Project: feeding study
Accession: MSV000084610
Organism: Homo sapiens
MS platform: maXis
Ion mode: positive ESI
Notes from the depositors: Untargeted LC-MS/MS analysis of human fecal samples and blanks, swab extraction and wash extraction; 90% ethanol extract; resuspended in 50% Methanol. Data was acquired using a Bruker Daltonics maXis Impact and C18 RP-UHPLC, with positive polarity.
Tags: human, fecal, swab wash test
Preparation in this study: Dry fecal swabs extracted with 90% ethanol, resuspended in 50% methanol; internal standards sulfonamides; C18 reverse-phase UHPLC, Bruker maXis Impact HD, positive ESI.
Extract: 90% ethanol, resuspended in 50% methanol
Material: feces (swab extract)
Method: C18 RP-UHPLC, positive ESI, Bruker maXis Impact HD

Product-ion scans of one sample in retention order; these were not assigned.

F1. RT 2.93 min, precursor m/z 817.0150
221.0189 10
238.9850 8
240.9834 6
419.0038 100
420.0073 14
421.0013 89
422.0042 10
422.9985 21
424.0043 2

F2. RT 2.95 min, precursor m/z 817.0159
221.0191 11
223.0165 3
238.9857 11
240.9830 5
419.0042 100
420.0074 14
421.0014 88
422.0052 12
422.9984 24
424.0031 2

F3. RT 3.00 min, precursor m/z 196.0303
107.0495 23
108.0534 4
110.9999 7
135.0446 25
150.1319 4
153.0118 100
181.0061 81
182.0111 5
196.0301 7

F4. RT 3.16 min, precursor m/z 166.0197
79.0531 6
80.0507 7
84.9592 9
94.0671 6
106.0658 8
108.0800 19
120.0807 14
122.0620 13
123.0696 7
124.0736 8
134.0479 34
137.0172 30
137.0813 11
150.0545 27
152.0718 50
153.0112 9
153.0730 10
166.0192 100

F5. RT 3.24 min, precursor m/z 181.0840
95.0502 5
97.9693 5
113.9654 6
122.9492 5
123.0809 19
134.0952 5
135.0669 4
137.0178 68
139.0126 5
153.0150 10
154.0139 4
165.0110 100
166.0150 26
167.0068 6

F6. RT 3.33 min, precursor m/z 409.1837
349.1835 36
350.1871 5
407.1890 100
409.1864 13

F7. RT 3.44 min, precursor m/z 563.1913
86.0976 4
151.0766 3
209.1158 3
213.1220 5
223.0993 4
225.1136 4
253.0960 5
291.1238 4
293.0900 100
293.1349 5
294.0920 18
295.1163 15
295.1500 12
295.1841 3
296.1496 4
323.1463 3
376.1346 5
399.1460 3

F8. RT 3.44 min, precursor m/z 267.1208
109.0660 3
110.0712 4
123.0804 12
136.0732 5
137.0588 3
156.0770 3
165.0678 4
181.0912 4
182.0959 7
193.0803 3
195.0680 7
207.0966 3
208.0763 28
209.0813 16
210.0918 100
249.1084 4
265.1075 3
267.1219 6

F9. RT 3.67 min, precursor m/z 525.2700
206.0839 5
220.1079 9
223.1085 9
265.1318 4
306.1469 17
307.1347 9
331.1399 4
349.1527 20
350.1530 5
377.1487 9
394.1739 4
402.2058 4
412.1848 47
413.1894 9
444.2257 4
462.2353 4
466.2210 4
525.2693 100

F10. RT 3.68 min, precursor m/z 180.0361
93.0451 7
110.0062 3
123.0809 2
136.0761 2
137.0176 80
137.0847 2
138.0198 5
139.0133 3
165.0129 100
166.0143 10
167.0096 4
180.0359 12

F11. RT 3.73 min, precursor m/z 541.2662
481.2665 14
482.2709 3
539.2715 100
541.2703 11

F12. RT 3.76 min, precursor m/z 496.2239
116.0720 2
120.0810 3
180.1033 5
249.1163 3
251.1304 4
253.1466 3
267.1215 3
272.1164 6
273.1258 7
295.1134 2
295.1594 4
338.1434 3
353.1643 100
354.1671 21
355.1708 4
382.1700 2
493.2670 12
494.2698 6

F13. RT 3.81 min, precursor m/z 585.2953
180.0807 1
180.1060 1
209.0800 1
210.0934 2
223.1008 1
236.0723 1
253.0996 1
254.0854 1
267.1582 1
293.0920 1
313.1699 1
315.0757 1
341.1605 1
481.1579 1
525.2925 1
583.3006 19
585.2957 100

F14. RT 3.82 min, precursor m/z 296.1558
100.9933 20
111.0437 22
119.0018 14
123.0818 20
124.0776 15
145.0202 17
163.0280 15
180.0833 15
189.0449 19
207.0569 30
233.0715 22
234.0764 21
237.1109 21
251.0824 24
268.1107 17
283.0992 100
283.1404 18
284.1014 16

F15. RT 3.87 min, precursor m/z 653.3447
116.0732 1
137.0591 1
300.1404 1
653.3452 100

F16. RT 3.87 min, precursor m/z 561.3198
87.0467 10
89.0615 53
124.0769 14
133.0879 100
177.1141 26
180.1048 19
215.1405 13
267.1628 27
293.0950 10
303.1725 18
319.1729 17
376.1954 10
390.2074 11
418.2029 44
419.2025 12
436.2163 15
547.3412 16
559.2751 30

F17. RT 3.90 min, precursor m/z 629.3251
627.3320 2
629.3250 100

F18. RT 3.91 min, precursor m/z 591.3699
87.0460 9
89.0615 76
90.0652 4
131.0729 6
133.0884 100
134.0916 7
175.0990 4
177.1159 31
178.1178 2
221.1449 5
591.3649 2

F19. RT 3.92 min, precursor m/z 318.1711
124.0780 18
136.0782 16
150.0942 31
180.1051 31
196.1024 13
202.1270 16
227.1213 25
228.1361 15
231.1171 32
241.1049 14
241.1379 14
242.1452 16
246.1412 100
247.1472 55
257.1693 88
258.1728 23
283.1503 25
301.1599 47

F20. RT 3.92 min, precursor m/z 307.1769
123.0814 9
124.0781 24
125.0802 4
126.0948 7
133.0884 4
136.0776 66
137.0616 5
138.0941 43
139.0771 4
139.0981 6
152.0733 13
164.0737 100
165.0772 9
166.0882 9
171.1004 4
180.1057 12
251.1316 4
305.1610 10

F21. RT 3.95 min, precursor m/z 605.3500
87.0461 6
89.0621 37
103.0401 10
131.0724 7
133.0882 65
134.0921 7
177.1157 24
180.1065 11
209.0800 9
329.1626 11
341.1619 8
403.2197 100
404.2235 21
405.2242 7
527.2969 73
528.3039 22
529.3057 9
591.3748 14

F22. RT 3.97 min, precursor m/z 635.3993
87.0462 9
89.0620 57
90.0654 3
117.0935 2
131.0730 7
133.0889 100
134.0920 9
175.0997 5
177.1161 32
178.1198 2
221.1434 4
635.3993 2

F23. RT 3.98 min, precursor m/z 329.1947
89.0619 100
107.0876 6
123.0443 6
133.0889 72
144.0782 6
177.1165 37
180.1052 11
181.0891 7
183.0689 5
188.1687 28
189.1726 6
221.1425 5
245.0763 7
255.1278 9
263.0887 5
265.0901 12
283.1016 20
287.1509 5

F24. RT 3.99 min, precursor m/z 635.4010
87.0462 16
89.0621 80
131.0753 7
133.0893 100
134.0939 8
175.1017 7
177.1162 40
194.1014 11
237.1098 18
277.1031 16
317.0964 7
379.1829 9
379.2208 6
381.1593 8
381.2000 10
383.1739 6
383.2083 12
451.1234 10

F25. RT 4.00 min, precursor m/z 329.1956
84.0818 33
89.0634 94
123.0449 27
124.0778 31
133.0887 55
153.0277 31
177.1164 42
180.1080 34
183.0676 43
188.1708 41
192.0863 80
194.1020 100
227.0644 36
237.1075 36
255.1247 57
263.0875 45
265.0802 26
283.1028 89

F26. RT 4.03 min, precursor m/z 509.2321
192.0858 8
193.0916 3
194.1016 66
195.1054 12
220.0816 2
237.1089 100
238.1116 19
255.1211 4
277.1028 5
367.1848 4

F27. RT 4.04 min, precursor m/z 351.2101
87.0464 8
89.0625 100
124.0816 3
131.0719 4
133.0896 65
134.0966 7
144.0794 8
157.1072 4
177.1169 28
217.1091 3
221.1440 5
243.1250 4
261.1341 3
287.1537 6
303.1509 5
331.1811 4
347.1724 5
349.1868 3

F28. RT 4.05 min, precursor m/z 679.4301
87.0467 8
89.0624 60
117.0935 3
131.0739 5
133.0898 100
134.0931 7
175.1008 7
177.1173 31
178.1198 4
221.1445 9
237.1084 3
238.1116 2
265.1696 2
303.1801 2
679.4274 2

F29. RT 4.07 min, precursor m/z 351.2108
84.0836 19
87.0465 15
89.0639 100
123.0458 11
123.0842 26
124.0813 12
133.0888 82
134.0992 25
137.0625 14
150.1315 11
166.0913 17
175.1267 26
180.1043 14
237.1149 16
291.1264 11
293.1456 19
331.1772 12
349.1924 20

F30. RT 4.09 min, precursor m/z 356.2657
69.0721 5
86.0996 16
98.0997 100
99.1030 7
100.1152 7
127.1268 8
130.0899 3
155.1225 17
183.1916 54
184.1946 4
211.1867 31
212.1909 3
239.1837 3
243.1777 4
